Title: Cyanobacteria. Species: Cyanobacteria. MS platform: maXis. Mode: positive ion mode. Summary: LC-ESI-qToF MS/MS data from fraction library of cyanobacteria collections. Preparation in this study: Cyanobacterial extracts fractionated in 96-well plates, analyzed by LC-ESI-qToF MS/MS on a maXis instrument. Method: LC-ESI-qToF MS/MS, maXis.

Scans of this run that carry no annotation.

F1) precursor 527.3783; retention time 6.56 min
#m/z	Intensity
527.3705	1.000
525.3608	0.153
525.2969	0.099
513.4243	0.067
508.3151	0.067
504.7621	0.083
496.2666	0.069
491.2252	0.072
486.3674	0.089
486.2884	0.072
484.3417	0.120
483.3474	0.086
482.3596	0.105
481.3273	0.153
470.7378	0.072
464.3559	0.067
447.1784	0.089
444.2037	0.067
435.2227	0.077
429.2314	0.089
401.2762	0.081
350.2041	0.074
323.1783	0.070
314.2108	0.078
289.6858	0.074
272.3194	0.091
257.0222	0.075
247.2011	0.066
247.1730	0.067
240.1027	0.088
226.1712	0.074
201.1234	0.081
184.0802	0.085
177.1317	0.081
163.0381	0.070
138.0798	0.081

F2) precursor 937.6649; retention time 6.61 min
#m/z	Intensity
937.6588	0.044
497.3266	0.034
495.3038	0.034
483.3379	0.108
482.3311	0.190
481.3278	0.942
480.3141	0.323
479.3129	1.000
478.2794	0.046
477.2917	0.035
109.0989	0.040

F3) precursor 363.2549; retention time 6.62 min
#m/z	Intensity
361.2849	0.486
354.1668	0.505
345.2435	0.714
335.1876	0.429
327.2278	0.619
270.1625	0.486
259.1643	0.524
251.0649	0.438
247.1656	0.562
243.1375	0.553
230.1604	0.495
224.1642	0.448
223.0155	0.476
217.1167	0.534
209.0320	0.438
205.1568	0.457
203.1769	0.829
201.1663	0.524
201.1261	0.467
196.1028	0.448
188.1527	0.505
187.9863	0.419
181.1352	0.467
177.0972	0.562
169.1941	0.448
162.9542	0.419
161.1475	0.457
159.1154	0.419
158.1077	0.476
157.1233	0.476
137.0643	0.467
133.1066	0.429
119.0881	0.419
110.0656	0.515
109.1010	1.000
107.0815	0.419

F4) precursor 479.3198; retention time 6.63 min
#m/z	Intensity
479.3132	1.000
477.2928	0.035
476.3073	0.008
466.7558	0.006
465.3336	0.007
463.2623	0.007
444.2972	0.007
443.2948	0.025
443.0043	0.008
442.2916	0.047
437.7502	0.007
429.3422	0.006
424.3239	0.009
423.3203	0.010
414.2316	0.007
413.2681	0.006
399.3213	0.009
384.2020	0.007
377.3050	0.007
373.1991	0.010
347.1230	0.007
341.2054	0.007
335.2092	0.006
300.1022	0.006
285.1104	0.008
284.1199	0.007
277.0292	0.007
225.1335	0.006
203.0867	0.009
199.1214	0.006
183.1010	0.007
175.1092	0.007
161.1350	0.006
124.9886	0.006
122.1084	0.008
109.1009	0.011

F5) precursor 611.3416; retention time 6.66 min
#m/z	Intensity
611.3351	1.000
609.3911	0.191
527.3279	0.079
504.3112	0.071
503.3109	0.199
481.3540	0.075
475.2769	0.107
472.8467	0.069
437.2880	0.072
426.1972	0.068
415.2529	0.075
398.1889	0.082
391.2362	0.071
390.2267	0.159
381.2934	0.069
359.2175	0.220
345.1752	0.085
335.1071	0.085
322.1630	0.139
313.1458	0.069
293.1610	0.075
282.3245	0.103
278.1732	0.071
257.1814	0.074
243.9478	0.069
221.1822	0.069
221.0461	0.075
213.1241	0.071
211.1202	0.069
190.1227	0.091
177.1102	0.074
176.1023	0.075
163.1522	0.068
139.1129	0.069
135.0607	0.071
132.9939	0.069

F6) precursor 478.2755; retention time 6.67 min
#m/z	Intensity
476.3471	0.549
476.2990	0.951
475.2851	0.676
468.3393	0.490
467.2632	0.598
465.3335	0.461
463.3133	0.833
461.2866	0.520
457.3300	1.000
456.0256	0.510
444.3540	0.480
444.2938	0.490
443.2910	0.520
442.2874	1.000
431.3238	0.520
421.3031	0.627
405.2478	0.471
387.7483	0.441
377.2971	0.451
359.7389	0.539
345.2047	0.441
345.0975	0.539
341.2852	0.441
321.1345	0.480
307.1837	0.569
301.2583	0.510
259.2378	0.471
255.1110	0.490
221.1911	0.441
201.1852	0.451
193.0930	0.510
163.1395	0.441
161.1350	0.490
149.0981	0.480
145.1007	0.510
107.0876	0.480

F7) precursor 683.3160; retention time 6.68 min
#m/z	Intensity
681.3889	0.168
679.4170	0.156
667.2961	0.130
666.3005	0.160
665.2946	0.273
646.3180	0.115
638.2604	0.134
619.2523	0.305
610.2809	0.139
608.3086	0.117
601.4022	0.126
593.2715	0.218
592.2595	0.520
591.2573	1.000
581.2696	0.166
575.2586	0.149
573.2698	0.188
553.3463	0.139
549.2117	0.134
536.2337	0.211
535.2335	0.134
505.2164	0.139
477.2239	0.143
419.3147	0.139
359.2165	0.220
356.9137	0.115
280.1586	0.117
263.1298	0.130
254.2480	0.264
249.1888	0.124
186.0945	0.113
163.1193	0.130
158.9653	0.113
141.0941	0.115
125.0955	0.124
91.9403	0.136

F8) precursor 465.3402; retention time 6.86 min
#m/z	Intensity
463.3102	1.000
463.1771	0.246
448.0373	0.262
447.3148	0.251
445.4014	0.571
439.3094	0.251
424.3344	0.236
387.2473	0.340
367.3248	0.272
365.1479	0.230
340.1358	0.256
331.2262	0.251
328.7007	0.236
321.2098	0.241
295.1515	0.267
293.1614	0.225
291.2630	0.382
287.1609	0.225
278.2134	0.267
225.1845	0.225
218.1032	0.283
216.1793	0.256
213.0567	0.230
211.1697	0.241
209.1357	0.251
205.0914	0.277
193.2012	0.241
189.1636	0.450
180.8621	0.241
179.1745	0.262
161.1298	0.314
139.9782	0.230
125.0578	0.225
123.0752	0.241
113.0993	0.225
93.0697	0.251

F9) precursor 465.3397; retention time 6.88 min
#m/z	Intensity
465.3347	1.000
463.7871	0.013
463.3156	0.140
462.2921	0.013
450.3528	0.007
450.3161	0.007
447.3244	0.009
446.8163	0.007
445.4022	0.011
445.3473	0.008
427.7150	0.008
425.3405	0.010
416.1337	0.007
407.3221	0.011
404.2179	0.012
398.7796	0.008
394.1353	0.008
393.2981	0.010
387.2523	0.022
386.4682	0.010
385.2670	0.023
357.1774	0.008
355.1974	0.007
330.8981	0.008
327.1364	0.008
303.1683	0.007
295.2334	0.008
287.0933	0.008
231.1215	0.008
215.1454	0.010
213.1269	0.008
173.1361	0.008
166.1171	0.007
133.0905	0.009
123.1147	0.007
121.0683	0.013

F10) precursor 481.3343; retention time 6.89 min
#m/z	Intensity
481.3300	1.000
479.3784	0.094
479.3120	0.294
478.7860	0.075
470.3532	0.065
463.2797	0.065
449.2807	0.068
448.2309	0.069
441.2887	0.074
437.2884	0.063
409.3450	0.066
373.2685	0.063
371.4097	0.069
362.9739	0.069
339.1783	0.066
322.2056	0.076
297.2304	0.069
293.1920	0.094
288.1325	0.062
263.1621	0.081
251.0553	0.062
231.1093	0.075
219.1801	0.062
211.0712	0.074
205.1239	0.085
197.1436	0.078
177.0945	0.063
169.1267	0.074
169.1008	0.069
163.0721	0.063
158.9948	0.062
155.0867	0.076
141.0752	0.072
133.0836	0.082
129.0575	0.062
107.0836	0.071

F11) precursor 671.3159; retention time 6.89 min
#m/z	Intensity
668.3847	0.286
640.2656	0.259
625.3051	0.254
611.2863	0.286
610.4161	0.223
593.2933	0.232
585.3046	0.436
584.2949	1.000
583.3000	0.277
577.2173	0.223
567.2881	0.459
566.2484	0.223
553.2230	0.218
540.2444	0.236
521.2592	0.314
515.1751	0.300
510.2259	0.341
469.2162	0.373
468.3354	0.218
451.0796	0.254
449.2385	0.264
440.2585	0.282
439.2367	0.232
432.2174	0.246
415.2248	0.227
394.1945	0.236
378.2335	0.623
377.2297	0.632
371.1624	0.223
369.0775	0.246
332.3841	0.277
322.1448	0.218
313.2271	0.227
309.1965	0.227
226.9526	0.364
157.1158	0.259

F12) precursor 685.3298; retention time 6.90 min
#m/z	Intensity
685.3196	1.000
683.4199	0.143
683.3438	0.110
683.2913	0.165
675.8835	0.076
667.3122	0.156
665.2773	0.068
639.2862	0.062
636.2835	0.108
635.2883	0.101
621.2918	0.097
609.3033	0.083
608.2939	0.122
607.2903	0.211
591.2496	0.062
585.3327	0.067
566.2863	0.058
561.2587	0.080
551.3911	0.057
551.2856	0.059
522.2571	0.078
509.2475	0.095
504.2074	0.058
463.3149	0.066
390.2684	0.101
389.2675	0.217
379.2677	0.059
331.1855	0.087
318.2182	0.115
317.2079	0.100
307.1666	0.065
294.1674	0.064
289.1946	0.073
226.9484	0.086
221.1173	0.064
175.1058	0.062

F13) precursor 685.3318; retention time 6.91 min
#m/z	Intensity
683.4259	0.275
683.3469	0.235
683.2605	0.201
672.4211	0.157
668.3008	0.225
667.3079	0.340
665.2894	0.176
636.2915	0.269
635.2757	0.185
626.2949	0.195
609.3062	0.238
608.2896	0.451
607.2858	1.000
593.3124	0.176
592.2634	0.164
579.2833	0.228
545.2347	0.154
533.2388	0.157
524.3039	0.154
524.2692	0.151
523.2426	0.201
521.2388	0.281
507.2451	0.207
454.7772	0.170
442.3721	0.151
403.1234	0.164
392.1887	0.191
389.2642	0.574
379.1707	0.151
355.1336	0.164
331.1551	0.170
329.1658	0.157
319.2187	0.151
313.0544	0.185
273.1047	0.170
263.1212	0.151

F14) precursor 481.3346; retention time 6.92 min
#m/z	Intensity
481.3286	1.000
479.3110	0.193
465.2951	0.087
462.3077	0.091
444.3165	0.075
442.2549	0.093
424.2562	0.116
423.3208	0.211
422.3521	0.095
421.2812	0.076
407.3260	0.133
404.2230	0.082
386.7381	0.080
364.3022	0.089
347.1008	0.075
332.6526	0.084
323.2423	0.078
321.1521	0.082
290.3600	0.105
288.2072	0.075
270.1395	0.076
237.2246	0.089
202.0812	0.102
189.1668	0.115
187.1031	0.076
185.1319	0.075
177.0877	0.084
176.1185	0.082
167.0650	0.087
145.0949	0.089
143.0845	0.102
124.0759	0.089
121.1098	0.111
119.0902	0.080
110.9799	0.096
107.0506	0.096

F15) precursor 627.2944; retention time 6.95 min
#m/z	Intensity
625.3705	0.094
625.2598	0.086
549.3623	0.117
548.3634	0.394
547.4539	0.066
547.3586	1.000
543.7905	0.073
457.2126	0.079
435.1685	0.079
410.7193	0.072
404.7475	0.087
377.7654	0.075
342.2716	0.080
342.1354	0.084
333.1895	0.093
329.1699	0.066
315.1886	0.089
262.1960	0.075
256.0976	0.082
251.1058	0.072
249.1777	0.076
221.1536	0.086
208.1294	0.070
207.1114	0.073
207.0283	0.073
200.0325	0.069
190.1289	0.069
183.1335	0.066
175.1163	0.069
172.0954	0.076
165.1566	0.069
165.1264	0.134
163.1124	0.079
155.1030	0.096
133.1111	0.072
121.0989	0.065

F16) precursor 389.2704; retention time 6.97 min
#m/z	Intensity
387.2538	1.000
386.2726	0.214
378.2529	0.248
375.3092	0.179
375.2745	0.188
371.2283	0.184
352.1956	0.243
349.1879	0.243
347.2344	0.188
345.2568	0.201
345.1496	0.184
341.2009	0.214
336.6649	0.214
309.1951	0.252
305.1711	0.175
297.2167	0.188
281.1756	0.248
279.2067	0.235
279.1169	0.235
263.0879	0.175
261.0966	0.209
257.1210	0.261
255.2288	0.184
250.0882	0.196
237.1297	0.192
235.2150	0.214
233.1926	0.209
233.1045	0.252
200.1113	0.196
155.9977	0.205
151.1514	0.171
148.0816	0.269
145.0218	0.243
131.0845	0.179
123.1112	0.226
119.0837	0.171

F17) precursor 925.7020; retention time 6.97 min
#m/z	Intensity
925.6965	0.084
923.0195	0.224
922.0066	0.721
905.4479	0.049
789.9960	0.141
773.4936	0.049
677.9785	0.068
629.2774	0.064
613.3750	0.049
609.3644	0.049
513.0542	0.052
508.3766	0.052
485.3438	0.073
484.3465	0.068
483.9648	0.049
483.3407	0.269
482.3336	0.260
482.1276	0.051
481.3271	1.000
479.3111	0.112
469.3531	0.100
468.3472	0.179
467.3477	0.555
465.3298	0.094
464.3277	0.066
463.3158	0.086
462.3378	0.051
442.2509	0.052
400.1918	0.050
393.1994	0.052
369.2382	0.073
363.7175	0.049
355.0662	0.053
244.0693	0.049
202.9961	0.053
99.0455	0.059

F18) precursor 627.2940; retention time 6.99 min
#m/z	Intensity
627.2848	1.000
625.4074	0.085
625.3490	0.088
587.3387	0.080
586.3572	0.086
581.2481	0.077
569.3118	0.077
548.3625	0.340
547.3597	0.839
541.2917	0.114
494.3350	0.076
490.3693	0.086
489.3518	0.108
484.2449	0.107
443.3396	0.074
431.2042	0.070
384.2646	0.076
359.2297	0.073
343.2147	0.082
335.2082	0.074
333.2227	0.080
332.1927	0.083
319.2336	0.068
311.2120	0.074
276.1687	0.068
253.1092	0.074
234.1783	0.080
233.1166	0.068
232.1301	0.085
219.0976	0.068
205.1568	0.085
181.1538	0.068
172.1249	0.076
157.1008	0.097
141.0917	0.095
134.9937	0.083

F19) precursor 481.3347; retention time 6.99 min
#m/z	Intensity
479.3118	1.000
465.2909	0.295
464.3726	0.322
463.3910	0.302
461.3155	0.383
460.3200	0.322
458.7926	0.335
452.3188	0.383
450.2936	0.329
441.3297	0.476
439.7514	0.329
426.8263	0.309
421.1709	0.349
404.7714	0.295
395.3017	0.376
390.7052	0.315
383.2041	0.342
369.1731	0.322
368.2101	0.282
367.2063	0.335
361.1939	0.295
352.1656	0.315
299.2307	0.295
280.1752	0.295
263.0942	0.282
242.2475	0.356
235.2006	0.430
205.1939	0.289
173.1282	0.322
165.1259	0.289
162.1320	0.295
153.0979	0.322
147.1192	0.356
133.1019	0.369
121.1011	0.363
107.0788	0.335

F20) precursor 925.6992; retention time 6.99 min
#m/z	Intensity
924.0184	0.152
923.0134	0.365
922.0097	1.000
789.9867	0.122
630.2849	0.078
629.2787	0.089
487.7593	0.060
484.3406	0.118
483.3435	0.149
482.3320	0.258
481.3246	0.750
480.3210	0.093
479.3184	0.320
471.7873	0.064
469.3567	0.104
467.3433	0.229
466.3305	0.077
465.3306	0.354
463.3203	0.145
459.3512	0.077
455.0319	0.067
453.2971	0.069
421.2783	0.062
413.7256	0.062
404.1750	0.072
402.2647	0.066
382.2424	0.068
375.1780	0.068
359.2184	0.063
331.2094	0.066
321.9412	0.060
282.1943	0.075
221.1159	0.063
220.1063	0.060
159.0790	0.063
119.0880	0.085

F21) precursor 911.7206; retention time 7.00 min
#m/z	Intensity
719.3973	0.113
697.3690	0.072
682.5693	0.074
618.4029	0.090
611.3654	0.077
600.2068	0.076
503.3541	0.079
481.2972	0.069
470.3589	0.126
469.3661	0.192
468.3532	0.148
467.3494	1.000
467.2333	0.072
466.3372	0.176
466.2909	0.069
465.3308	0.443
464.3145	0.097
463.3041	0.146
461.3625	0.069
457.2868	0.099
455.3031	0.069
454.3258	0.215
453.2911	0.093
447.2748	0.077
429.1873	0.074
408.3027	0.072
407.2779	0.071
332.9612	0.072
331.1785	0.093
314.1788	0.069
297.1514	0.138
283.0742	0.069
267.2133	0.074
259.1642	0.072
251.0774	0.072
173.1309	0.072

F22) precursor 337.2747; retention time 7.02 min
#m/z	Intensity
335.2524	0.596
335.2197	0.495
334.7649	0.414
327.7089	0.444
324.1411	0.545
319.2557	0.485
319.2238	1.000
314.1187	0.434
308.2103	0.434
305.1606	0.434
305.1363	0.485
299.1927	0.444
298.1712	0.444
297.7349	0.475
294.2185	0.465
292.1398	0.414
280.1652	0.424
273.1869	0.475
258.2742	0.515
257.9608	0.414
239.1597	0.455
239.0489	0.505
230.0968	0.414
225.1425	0.525
206.1043	0.465
195.1339	0.424
185.0885	0.424
177.1342	0.535
151.1096	0.414
149.1394	0.444
134.9752	0.475
133.0950	0.465
119.0923	0.444
113.9601	0.515
109.1010	0.414
108.0909	0.495

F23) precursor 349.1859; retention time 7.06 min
#m/z	Intensity
347.2900	0.832
347.2571	0.653
347.1882	0.389
341.1638	0.432
331.2613	1.000
330.2429	0.579
328.6750	0.400
327.6835	0.389
326.6756	0.389
320.1936	0.600
319.1758	0.389
318.2556	0.579
313.1845	0.400
305.2439	0.453
305.1570	0.526
298.1779	0.400
297.1890	0.442
290.1862	0.495
289.1808	0.695
277.2114	0.505
272.1482	0.411
270.1851	0.442
265.1544	0.569
261.1350	0.537
245.1211	0.453
239.1196	0.442
235.1019	0.421
223.1044	0.590
217.1135	0.484
199.0314	0.590
147.1119	0.569
142.1195	0.411
135.1162	0.505
121.0572	0.389
95.0868	0.432
91.9764	0.442

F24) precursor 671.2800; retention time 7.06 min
#m/z	Intensity
669.2883	0.390
625.2768	0.695
625.2280	0.397
612.2363	0.362
594.2419	1.000
593.2401	0.347
585.2647	0.624
584.3393	0.347
584.2646	0.482
568.2680	0.574
567.2596	0.525
565.2078	0.468
561.2861	0.397
555.2482	0.355
522.2217	0.518
508.2056	0.539
505.8305	0.404
484.1909	0.496
469.1795	0.468
439.2230	0.376
426.1931	0.418
357.2245	0.404
355.2816	0.425
349.1819	0.581
336.1426	0.383
326.6792	0.418
301.1201	0.503
292.1906	0.347
288.9169	0.581
277.1204	0.390
257.2388	0.347
252.0968	0.340
216.1351	0.383
214.1704	0.397
167.0700	0.355
134.0933	0.355

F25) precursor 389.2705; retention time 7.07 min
#m/z	Intensity
389.2657	1.000
387.2544	0.143
386.2957	0.151
370.3132	0.080
370.2673	0.071
368.2633	0.104
359.2823	0.078
353.1708	0.093
351.1465	0.089
348.2435	0.097
326.2463	0.099
325.1701	0.104
323.1599	0.076
315.1176	0.067
311.2574	0.084
310.1386	0.099
308.2520	0.073
305.1083	0.074
304.7086	0.076
304.2016	0.076
299.1513	0.110
287.0964	0.067
285.1035	0.125
272.1384	0.078
270.9511	0.067
264.0958	0.097
263.7142	0.074
249.1038	0.084
248.1404	0.088
243.1310	0.069
241.0253	0.067
195.1144	0.088
191.1400	0.101
175.1609	0.089
167.1086	0.082
159.0374	0.073

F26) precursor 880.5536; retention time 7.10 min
#m/z	Intensity
880.5408	1.000
842.3979	0.090
819.4335	0.081
667.9644	0.088
658.9727	0.090
599.3538	0.108
593.3708	0.079
592.3193	0.083
585.3292	0.110
584.3444	0.077
554.3438	0.104
500.8210	0.079
499.3745	0.095
491.3878	0.079
473.0460	0.092
427.1553	0.090
421.2412	0.149
421.0320	0.088
355.2028	0.110
353.1448	0.081
345.1901	0.086
338.2144	0.083
337.2498	0.085
337.2057	0.106
331.0899	0.086
299.2375	0.094
298.2125	0.081
290.1101	0.081
289.8922	0.083
283.1747	0.090
269.9334	0.076
231.1062	0.095
189.0601	0.086
177.0838	0.081
159.0475	0.076
145.1064	0.122

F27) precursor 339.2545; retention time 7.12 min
#m/z	Intensity
339.2504	1.000
337.2689	0.365
337.2092	0.059
336.9936	0.067
323.2424	0.058
320.2508	0.062
319.2174	0.067
316.7451	0.068
307.2677	0.077
300.8682	0.057
299.1943	0.071
297.9823	0.074
293.2071	0.122
281.1707	0.054
275.0982	0.065
263.2331	0.062
261.1834	0.055
252.0970	0.064
247.9274	0.058
245.2241	0.062
243.1373	0.059
239.1320	0.070
231.1850	0.077
230.0606	0.068
208.1236	0.071
201.1599	0.080
197.0235	0.058
195.0784	0.068
185.1346	0.081
185.0967	0.067
175.1294	0.057
159.1203	0.067
151.1244	0.081
143.9715	0.070
116.9841	0.061
107.9048	0.062

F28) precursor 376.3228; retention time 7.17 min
#m/z	Intensity
374.2577	0.662
366.2196	0.600
361.2760	1.000
361.2057	0.662
348.1699	0.554
343.3147	0.615
333.1722	0.584
332.1957	0.584
331.1848	0.615
314.7050	0.831
311.2334	0.631
295.1550	0.692
285.0704	0.554
277.1787	0.785
272.9833	0.538
267.2136	0.800
250.1797	0.600
240.2014	0.569
237.1176	0.708
236.1318	0.708
221.1323	0.554
205.0145	0.569
193.8962	0.646
189.0877	0.708
185.1267	0.615
171.1179	0.569
153.0857	0.677
147.1194	0.800

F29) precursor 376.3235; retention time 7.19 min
#m/z	Intensity
374.3063	0.582
374.2730	0.721
373.2802	0.494
362.3109	0.506
361.3077	1.000
361.2510	0.709
360.2341	0.595
348.1995	0.595
341.1239	0.481
337.2043	0.519
335.2971	0.557
335.2169	0.595
323.1532	0.557
320.2724	0.506
305.1018	0.494
302.2380	0.924
287.2373	0.545
278.1935	0.545
277.1621	0.532
269.0744	0.582
267.1758	0.684
261.2351	0.620
256.2188	0.532
254.1840	0.519
243.2027	0.570
238.0348	0.545
231.1156	0.519
221.1559	0.532
203.1798	0.608
195.1314	0.721
195.0647	0.494
181.8699	0.608
169.1631	0.608
159.1129	0.646
134.9522	0.646
128.9468	0.570

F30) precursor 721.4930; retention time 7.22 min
#m/z	Intensity
721.4879	1.000
718.3790	0.125
717.5248	0.084
693.4277	0.071
689.6960	0.084
687.4660	0.071
657.7628	0.083
616.4547	0.073
605.2960	0.071
600.3436	0.079
539.2657	0.084
529.8511	0.073
506.3056	0.076
482.3724	0.073
479.3698	0.089
443.3691	0.073
417.3364	0.074
409.2497	0.084
384.2876	0.120
380.2784	0.147
378.1910	0.087
377.2395	0.074
371.1665	0.073
361.2349	0.121
353.2646	0.081
336.2178	0.074
335.2167	0.076
267.2068	0.078
251.1279	0.073
233.1288	0.071
226.0962	0.087
223.1343	0.079
207.1372	0.074
189.1604	0.078
178.0944	0.070
90.0532	0.071

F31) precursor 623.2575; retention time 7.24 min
#m/z	Intensity
623.2488	1.000
621.4396	0.089
621.3916	0.086
620.4313	0.108
619.4249	0.102
617.3589	0.068
607.3961	0.072
605.2211	0.075
577.7862	0.066
564.8600	0.069
563.2270	0.092
550.2120	0.083
548.2388	0.079
547.2308	0.105
531.1964	0.072
503.2130	0.101
502.2274	0.112
501.2291	0.102
492.2195	0.098
482.3415	0.075
421.3506	0.072
381.2041	0.066
379.3489	0.070
349.1840	0.102
345.2429	0.096
341.2559	0.072
312.1683	0.066
312.1008	0.065
308.2312	0.076
275.1674	0.065
249.0222	0.070
228.1056	0.068
223.1699	0.070
201.1288	0.082
199.1495	0.065
121.0813	0.075

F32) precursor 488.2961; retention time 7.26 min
#m/z	Intensity
488.2905	1.000
486.3546	0.019
486.3230	0.030
485.3052	0.019
473.3272	0.023
470.3736	0.019
469.3653	0.034
450.3991	0.016
442.3377	0.036
441.3344	0.053
429.3659	0.021
429.3393	0.018
424.3355	0.030
423.3206	0.032
405.3120	0.023
373.2433	0.023
363.2713	0.020
362.2737	0.018
356.6579	0.021
343.6830	0.018
333.9424	0.016
326.6649	0.018
305.2405	0.018
297.1885	0.026
280.2613	0.016
275.1776	0.018
274.1778	0.043
261.1126	0.018
259.1690	0.019
245.1680	0.017
241.1675	0.017
235.1661	0.027
222.9410	0.017
185.1254	0.018
135.0801	0.016
123.1203	0.016

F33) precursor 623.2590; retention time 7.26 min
#m/z	Intensity
621.3831	0.557
620.4359	0.659
619.4350	0.353
595.3309	0.287
577.2292	0.407
563.2283	0.754
549.2070	1.000
548.2274	0.455
547.2277	0.826
542.3176	0.467
536.1824	0.365
523.2334	0.431
518.2471	0.287
517.3193	0.311
502.2381	0.293
501.2354	0.719
490.2050	0.293
483.2249	0.281
477.2280	0.491
473.1888	0.329
444.7528	0.287
400.1757	0.287
397.8659	0.275
371.2178	0.287
365.0166	0.311
348.2400	0.287
336.1792	0.305
315.1602	0.281
305.1084	0.275
277.1684	0.281
229.1528	0.281
212.1365	0.335
211.1001	0.293
182.1651	0.311
181.0975	0.299
149.0591	0.275

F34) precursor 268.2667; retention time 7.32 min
#m/z	Intensity
258.1212	0.242
252.2396	0.436
251.2383	0.879
249.1829	0.267
234.2286	0.467
233.2239	1.000
225.1548	0.273
215.1565	0.358
213.0249	0.297
212.1920	0.236
209.1272	0.242
208.0866	0.358
202.1466	0.267
198.1848	0.479
194.1347	0.297
191.1749	0.236
187.1458	0.255
184.2072	0.424
170.1562	0.255
167.1386	0.267
158.9624	0.242
157.1409	0.285
156.1422	0.303
155.1414	0.267
149.1297	0.588
142.1235	0.351
141.1322	0.333
139.1133	0.558
135.1163	0.230
127.1094	0.303
125.1269	0.236
121.1002	0.248
112.9851	0.297
107.0034	0.285
100.0903	0.364
97.0984	0.261

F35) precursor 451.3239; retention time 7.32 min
#m/z	Intensity
449.3112	1.000
449.2580	0.772
448.9102	0.470
448.2995	0.543
432.3297	0.506
413.2811	0.555
412.3268	0.591
411.3302	0.578
404.2277	0.494
403.2999	0.482
402.2215	0.578
397.2958	0.458
388.1098	0.603
385.2060	0.530
379.2101	0.543
375.2288	0.494
369.3037	0.530
364.2078	0.482
333.1652	0.482
324.0270	0.470
323.2036	0.470
291.2361	0.603
291.1173	0.566
277.2220	0.543
273.0985	0.543
249.1892	0.711
246.1510	0.506
239.1447	0.759
224.1198	0.530
213.1324	0.506
201.1264	0.675
195.0731	0.518
193.1267	0.494
169.0903	0.603
147.0084	0.482
106.0790	0.808

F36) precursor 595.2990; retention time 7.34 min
#m/z	Intensity
595.2908	1.000
593.3721	0.033
593.3422	0.032
569.2964	0.069
568.2979	0.104
567.2956	0.269
549.2517	0.084
540.2913	0.040
539.7748	0.029
539.2625	0.077
538.2453	0.042
536.2871	0.034
536.2479	0.031
521.2618	0.043
495.2343	0.031
494.2317	0.036
493.2899	0.035
493.2126	0.086
479.2074	0.031
458.2009	0.029
451.2147	0.071
441.2474	0.032
439.2495	0.060
434.7580	0.034
434.2063	0.031
432.3379	0.031
407.1901	0.031
399.2134	0.039
333.2362	0.031
274.1849	0.037
238.1301	0.029
179.1400	0.028
179.1080	0.032
179.0840	0.031
163.0814	0.028
163.0153	0.033

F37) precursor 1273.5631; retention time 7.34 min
#m/z	Intensity
1273.5472	1.000
1159.5066	0.078
1019.4516	0.059
999.2498	0.067
978.0735	0.083
933.5593	0.077
911.3514	0.077
895.4753	0.062
798.3221	0.067
740.3032	0.064
697.1755	0.070
694.5085	0.078
675.2740	0.062
617.3698	0.059
607.3868	0.061
561.2071	0.069
557.2266	0.067
551.1674	0.070
543.3771	0.116
497.1806	0.077
453.1665	0.064
447.0819	0.057
396.1415	0.057
391.2449	0.057
367.1230	0.067
352.2408	0.078
345.1833	0.072
331.2643	0.080
324.1631	0.057
311.1703	0.069
309.1304	0.059
308.2597	0.072
277.1424	0.062
243.1004	0.065
222.1368	0.064
155.0707	0.067

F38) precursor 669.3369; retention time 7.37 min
#m/z	Intensity
669.3291	1.000
667.4009	0.074
667.3132	0.117
666.4279	0.086
651.3829	0.099
651.3177	0.101
648.3235	0.069
639.3096	0.071
623.2942	0.115
597.3318	0.075
597.2974	0.171
596.2967	0.168
583.2905	0.086
579.2891	0.099
578.2751	0.278
577.2803	0.521
568.2950	0.093
567.2952	0.156
551.2699	0.068
540.3046	0.074
535.8467	0.072
535.2692	0.075
531.2455	0.069
477.2340	0.181
452.3277	0.069
420.2943	0.074
410.1913	0.074
392.3129	0.143
376.1273	0.078
325.0952	0.071
275.2206	0.071
224.1375	0.068
211.1148	0.069
172.1347	0.068
160.0985	0.089
145.1010	0.071

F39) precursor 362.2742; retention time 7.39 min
#m/z	Intensity
360.2943	0.160
360.2362	0.193
334.2738	1.000
333.2119	0.145
330.2469	0.142
326.1760	0.133
318.2152	0.175
302.2444	0.139
286.3170	0.166
279.1368	0.136
273.1672	0.136
269.2375	0.148
249.1838	0.136
249.1574	0.133
247.2229	0.139
226.9439	0.145
206.2009	0.370
205.1957	0.674
197.1297	0.145
191.1676	0.148
177.1607	0.214
166.0556	0.133
161.1326	0.148
159.1128	0.133
158.9606	0.154
149.1346	0.163
145.1033	0.172
142.1196	0.145
135.0909	0.181
122.1019	0.157
121.1010	0.136
118.0694	0.160
109.1010	0.151
107.0886	0.259
105.0666	0.163
89.0906	0.136

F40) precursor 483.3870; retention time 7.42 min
#m/z	Intensity
483.3802	1.000
481.3263	0.288
481.2642	0.150
474.2978	0.074
472.8253	0.076
464.3121	0.076
463.3360	0.084
443.8090	0.084
441.3889	0.073
427.4803	0.086
414.7827	0.086
413.3086	0.076
399.8971	0.073
390.2528	0.073
372.6841	0.092
365.6595	0.084
339.6988	0.077
299.2719	0.087
288.9137	0.084
275.2004	0.077
261.1866	0.074
257.1464	0.081
247.1007	0.077
210.1758	0.079
208.1149	0.071
199.0961	0.081
197.0933	0.077
175.1426	0.073
166.0940	0.084
163.9439	0.087
161.0694	0.084
159.0790	0.082
140.8601	0.099
105.0727	0.117
97.0649	0.079
94.0726	0.077
